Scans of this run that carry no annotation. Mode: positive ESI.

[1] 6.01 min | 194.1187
strong, over 33%: [194.120]
medium, 8 to 33%: [131.951 153.962 177.031]

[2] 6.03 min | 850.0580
strong, over 33%: [808.006]
medium, 8 to 33%: [156.044 252.903 286.908 523.958 675.976 760.770 807.828 808.980 809.040 810.027 850.049]
weak, up to 8%: [124.038 213.010 228.139 229.923 243.926 319.931 340.931 425.273 543.948 634.129]

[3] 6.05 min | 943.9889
strong, over 33%: [943.990]
medium, 8 to 33%: [272.025 431.236 484.042 541.771 563.795 641.419 643.408 651.126 683.514 739.024 785.748 794.586 828.839 876.895 885.932 891.194 901.076 906.989 911.194]
weak, up to 8%: [602.923 854.785]

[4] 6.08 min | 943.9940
strong, over 33%: [943.999]
medium, 8 to 33%: [228.120 262.800 322.104 368.291 373.813 622.653 641.427 665.507 716.562 741.446 763.731 798.217 818.497 833.725 849.045 872.740 883.058 892.961 893.558 902.017 906.605]

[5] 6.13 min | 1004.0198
strong, over 33%: [944.000]
medium, 8 to 33%: [177.163 185.129 207.910 255.208 257.220 317.022 382.691 401.266 425.880 592.873 626.154 684.768 687.818 709.072 922.617 944.980 949.658 964.999 985.032]
weak, up to 8%: [258.240 885.220]

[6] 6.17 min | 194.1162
strong, over 33%: [134.959 135.041 157.037 177.068]
medium, 8 to 33%: [135.067]

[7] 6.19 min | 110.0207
strong, over 33%: [110.021]
medium, 8 to 33%: [87.004 89.007 98.015]

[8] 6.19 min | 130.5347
strong, over 33%: [111.021]
medium, 8 to 33%: [112.955]

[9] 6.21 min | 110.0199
strong, over 33%: [87.003 96.010 110.019]

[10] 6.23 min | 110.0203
strong, over 33%: [81.937 87.005 110.020]

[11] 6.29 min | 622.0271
strong, over 33%: [622.029]
weak, up to 8%: [210.917 232.918 268.005 268.917 311.943 329.956 331.971 371.968 396.951 413.972 415.968 426.978 435.998 476.987 493.996 540.012 541.010 555.124 558.028 588.644 590.405]

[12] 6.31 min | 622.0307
strong, over 33%: [622.034]
medium, 8 to 33%: [393.972 501.424 540.010 558.018]
weak, up to 8%: [190.128 226.908 228.916 229.922 229.948 285.962 335.825 337.943 349.979 356.943 371.961 413.986 415.974 433.980 580.928 602.008 607.201]

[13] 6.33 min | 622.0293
strong, over 33%: [622.032]
medium, 8 to 33%: [475.993 540.001]
weak, up to 8%: [186.962 206.972 212.911 229.920 267.943 291.908 312.952 349.966 352.942 393.981 411.959 413.980 428.822 455.985 477.980 539.950 544.514 558.032 614.731]

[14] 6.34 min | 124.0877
strong, over 33%: [124.087]
weak, up to 8%: [107.070]

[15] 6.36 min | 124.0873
strong, over 33%: [124.087]
medium, 8 to 33%: [83.060]

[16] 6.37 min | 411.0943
strong, over 33%: [411.096]
weak, up to 8%: [192.846 219.138 229.123 346.817 377.322]

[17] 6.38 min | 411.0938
strong, over 33%: [411.094]
medium, 8 to 33%: [208.039 224.059 314.340 378.273]
weak, up to 8%: [80.946 115.960 158.963 287.083 346.903 362.910 366.996 374.104 409.382]

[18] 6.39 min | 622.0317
strong, over 33%: [622.037]
medium, 8 to 33%: [331.961]
weak, up to 8%: [173.968 193.052 211.969 244.931 246.922 267.943 269.936 272.935 292.913 305.152 332.966 334.929 351.952 393.978 396.974 415.974 540.006 541.012 559.025 619.506]

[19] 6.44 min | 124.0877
strong, over 33%: [124.087]
medium, 8 to 33%: [124.040]

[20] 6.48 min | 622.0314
strong, over 33%: [622.030]
medium, 8 to 33%: [329.956]
weak, up to 8%: [191.954 206.967 243.925 256.252 269.932 271.805 283.193 288.879 290.157 290.925 292.238 311.950 331.956 352.947 423.900 475.983 477.873 541.001 554.071 579.099]

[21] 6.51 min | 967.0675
strong, over 33%: [922.012]
medium, 8 to 33%: [116.085 241.197 248.915 330.803 330.836 433.969 565.959 677.963 678.976 790.995 883.482 923.037]
weak, up to 8%: [408.968 564.551 646.752 687.936 789.984 848.964 909.085 920.814 928.697]

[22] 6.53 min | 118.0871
strong, over 33%: [118.087]
medium, 8 to 33%: [117.071 117.983]
weak, up to 8%: [118.181 118.302]

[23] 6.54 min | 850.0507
strong, over 33%: [807.997 808.998]
medium, 8 to 33%: [193.997 233.975 236.958 315.002 337.952 427.886 435.263 472.832 543.058 558.659 583.981 595.464 621.688 655.976 669.534 675.980 695.970 808.146 808.915 850.052]

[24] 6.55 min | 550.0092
strong, over 33%: [117.957 289.177 454.924 508.183 536.995 538.503 539.502 548.001 550.007]
medium, 8 to 33%: [115.964 194.082 298.114 345.126 417.997 433.950 465.896 509.970 513.150 526.987 537.516]
weak, up to 8%: [374.081]

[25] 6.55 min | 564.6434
strong, over 33%: [564.641]
medium, 8 to 33%: [181.935 238.933 504.513]
weak, up to 8%: [264.194 357.149 417.148 446.084 481.666 525.203 562.104]

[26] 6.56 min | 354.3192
strong, over 33%: [313.292 331.299 354.320]
medium, 8 to 33%: [111.068 113.082 177.128 181.196 186.155 194.857 239.068 268.107 271.157 289.923 295.278 332.302 336.307 352.307]
weak, up to 8%: [144.085 319.014]

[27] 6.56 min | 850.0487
strong, over 33%: [808.008 850.057]
medium, 8 to 33%: [210.916 238.952 303.111 451.938 508.761 517.881 675.981 771.595 809.020 812.801]
weak, up to 8%: [278.994 318.255 391.941 452.938 474.733 505.273 534.863 561.979 565.957 584.983]

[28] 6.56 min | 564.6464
strong, over 33%: [136.063 166.869 192.912 202.995 212.973 223.883 278.890 280.937 311.010 327.979 397.114 466.041 562.418]
medium, 8 to 33%: [240.831]

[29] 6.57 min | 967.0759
strong, over 33%: [922.010]
medium, 8 to 33%: [173.080 234.058 250.902 298.836 308.294 348.907 523.981 613.945 615.623 657.957 677.975 790.976 923.014 924.008 930.844 963.591]
weak, up to 8%: [424.702 426.670 429.211 451.945 741.507]

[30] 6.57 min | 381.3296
strong, over 33%: [131.079 163.076 176.124 244.032 252.841 323.205 323.245 347.286 363.316]
medium, 8 to 33%: [175.063]

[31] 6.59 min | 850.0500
strong, over 33%: [808.004]
medium, 8 to 33%: [173.133 299.931 357.940 395.169 431.941 523.715 617.089 808.928 808.999 813.149 850.053]
weak, up to 8%: [220.992 294.886 471.955 471.973 489.045 543.953 675.941 675.970 808.088 810.050]

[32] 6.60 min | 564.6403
strong, over 33%: [564.642]
medium, 8 to 33%: [249.024 263.924 402.959 414.772]
weak, up to 8%: [214.076 307.190 362.068 478.729 513.554 547.339 559.450 561.414]

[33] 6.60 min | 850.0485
strong, over 33%: [807.997 850.049]
medium, 8 to 33%: [153.062 228.922 298.918 435.002 439.145 452.919 471.964 503.951 563.141 563.991 617.755 620.664 655.967 657.727 675.976 726.973 756.568 808.998 810.021 815.450]

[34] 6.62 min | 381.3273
strong, over 33%: [381.332]
medium, 8 to 33%: [173.130 180.087 221.061 342.825 379.251]
weak, up to 8%: [297.911 365.251]

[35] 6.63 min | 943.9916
strong, over 33%: [943.999]
medium, 8 to 33%: [109.098 241.198 254.101 255.219 256.227 257.239 259.238 272.954 383.174 391.073 513.601 513.944 516.832 550.035 570.519 608.138 641.409 885.057 900.996 901.892]
weak, up to 8%: [670.601]

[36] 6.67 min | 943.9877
strong, over 33%: [943.996]
medium, 8 to 33%: [160.905 255.201 303.922 310.748 364.833 407.292 683.474 693.641 697.511 705.425 778.713 797.437]
weak, up to 8%: [175.174 567.652 591.112 640.241 640.817 696.715 728.419 770.554 922.174]

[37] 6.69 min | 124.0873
strong, over 33%: [124.088]
medium, 8 to 33%: [107.073]

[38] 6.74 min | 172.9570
strong, over 33%: [131.931]
medium, 8 to 33%: [129.087]
weak, up to 8%: [172.955]

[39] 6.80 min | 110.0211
strong, over 33%: [78.003 87.007 88.003 88.024 99.012 110.019]
medium, 8 to 33%: [98.014]

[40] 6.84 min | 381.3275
strong, over 33%: [381.332]
medium, 8 to 33%: [97.101 158.963 339.382 347.257 364.326 379.173]
weak, up to 8%: [161.060]

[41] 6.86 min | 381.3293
strong, over 33%: [381.330]
medium, 8 to 33%: [111.040 120.994 184.080 196.874 215.093 254.889 340.062 363.319]
weak, up to 8%: [225.006 251.165]

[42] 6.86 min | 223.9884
strong, over 33%: [200.974 202.000]
medium, 8 to 33%: [141.962 159.948 165.087 183.958]

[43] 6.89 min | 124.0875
strong, over 33%: [124.089]
medium, 8 to 33%: [99.948 113.960 115.958]

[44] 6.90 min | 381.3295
strong, over 33%: [381.331]
medium, 8 to 33%: [321.237 341.937]
weak, up to 8%: [82.943 234.990 249.160 295.151 318.803 338.873 342.130 355.822]

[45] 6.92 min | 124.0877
strong, over 33%: [124.088]
medium, 8 to 33%: [89.509]

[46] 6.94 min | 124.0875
strong, over 33%: [124.089]
medium, 8 to 33%: [102.033]

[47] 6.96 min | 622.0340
strong, over 33%: [622.031]
medium, 8 to 33%: [620.447]
weak, up to 8%: [247.996 270.002 289.942 291.937 303.184 307.877 331.007 352.940 393.969 413.984 439.276 476.006 477.985 478.058 540.003 541.012 542.015 555.880 557.917 619.446]

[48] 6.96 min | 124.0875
strong, over 33%: [124.089]
medium, 8 to 33%: [97.075 115.963]

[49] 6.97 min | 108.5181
strong, over 33%: [87.003 98.511]
medium, 8 to 33%: [89.506 90.948]
weak, up to 8%: [98.014]

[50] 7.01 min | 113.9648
strong, over 33%: [113.964 114.090]
medium, 8 to 33%: [112.967 114.078]
weak, up to 8%: [113.992]

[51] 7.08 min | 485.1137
strong, over 33%: [485.115]
medium, 8 to 33%: [225.077 299.060]
weak, up to 8%: [223.082 224.061 287.044 295.969 297.043 299.092 305.694 318.829 326.061 365.140 391.233 425.841 441.496 441.989 445.690 465.182 465.751 471.355 483.530]

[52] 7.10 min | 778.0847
strong, over 33%: [517.388 693.984 737.034 778.077]
medium, 8 to 33%: [252.802 256.999 317.939 331.919 345.024 390.890 461.925 597.931 605.290 639.159 651.777 694.985 714.471 721.298 734.977 736.010 736.046 739.475]

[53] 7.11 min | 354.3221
strong, over 33%: [331.305 354.319]
medium, 8 to 33%: [313.291]
weak, up to 8%: [99.064 111.062 117.074 147.085 152.089 166.104 261.092 284.245 285.013 292.259 311.282 313.255 318.015 329.278 331.353 332.305 333.305 338.344 338.361]

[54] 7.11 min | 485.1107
strong, over 33%: [485.116]
medium, 8 to 33%: [184.027 223.876 226.042 227.047 242.082 359.150 482.348]
weak, up to 8%: [232.075 316.794 350.207 404.719]

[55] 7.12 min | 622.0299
strong, over 33%: [622.034]
medium, 8 to 33%: [267.907 351.952 413.986 540.009]
weak, up to 8%: [127.007 170.970 179.981 247.932 250.913 268.925 286.941 304.063 309.990 371.243 455.970 477.992 540.987 559.020 580.406 589.586 619.861]

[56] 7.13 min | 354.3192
strong, over 33%: [331.305 354.319]
medium, 8 to 33%: [101.042 102.048 111.114 128.096 135.082 154.104 228.120 313.295 333.301 335.289 336.308 338.343 350.310 351.311]
weak, up to 8%: [99.063 147.082 226.233 239.179 294.222 316.008]

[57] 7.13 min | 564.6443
strong, over 33%: [564.643]
weak, up to 8%: [111.118 243.219 299.148 491.081 500.805]

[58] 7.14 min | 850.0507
strong, over 33%: [675.986 807.995 850.056]
medium, 8 to 33%: [176.013 226.995 238.955 288.066 778.506 808.993 813.789 827.998]
weak, up to 8%: [287.930 400.164 415.845 417.206 561.610 563.964 564.973 608.785 792.794 795.559 809.277]

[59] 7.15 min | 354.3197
strong, over 33%: [331.303 354.321]
medium, 8 to 33%: [313.294 332.308]
weak, up to 8%: [75.026 83.086 99.061 100.068 131.071 154.104 167.072 223.162 228.200 265.221 270.127 285.254 314.278 333.295 334.289 336.322 347.169 352.366]

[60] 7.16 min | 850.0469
strong, over 33%: [807.996 850.047]
medium, 8 to 33%: [319.933 523.944 583.986 809.008]
weak, up to 8%: [212.976 257.144 356.811 369.131 370.739 452.939 471.964 478.820 487.301 543.952 544.834 563.981 596.391 671.849 693.965 764.612]

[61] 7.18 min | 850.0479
strong, over 33%: [808.000 850.049]
medium, 8 to 33%: [167.095 250.918 258.814 321.920 359.953 411.946 431.961 503.994 552.010 563.947 624.839 686.845 693.996 762.033 787.513 809.019]
weak, up to 8%: [503.957 555.620 613.766 776.953]

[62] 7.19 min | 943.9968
strong, over 33%: [943.992]
medium, 8 to 33%: [158.906 173.130 175.033 226.083 257.223 258.236 268.078 270.008 294.968 385.159 398.866 537.912 605.554 621.785 644.422 683.473 734.411 831.471 925.882]
weak, up to 8%: [484.696 859.695]

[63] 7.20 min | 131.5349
strong, over 33%: [100.013 111.022 124.966]
medium, 8 to 33%: [103.946]

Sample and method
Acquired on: maXis
Study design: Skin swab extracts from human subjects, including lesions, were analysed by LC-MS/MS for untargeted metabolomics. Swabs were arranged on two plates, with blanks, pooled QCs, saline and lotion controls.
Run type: blank
Study: skin swabs
Tags: skin swabs, lesions
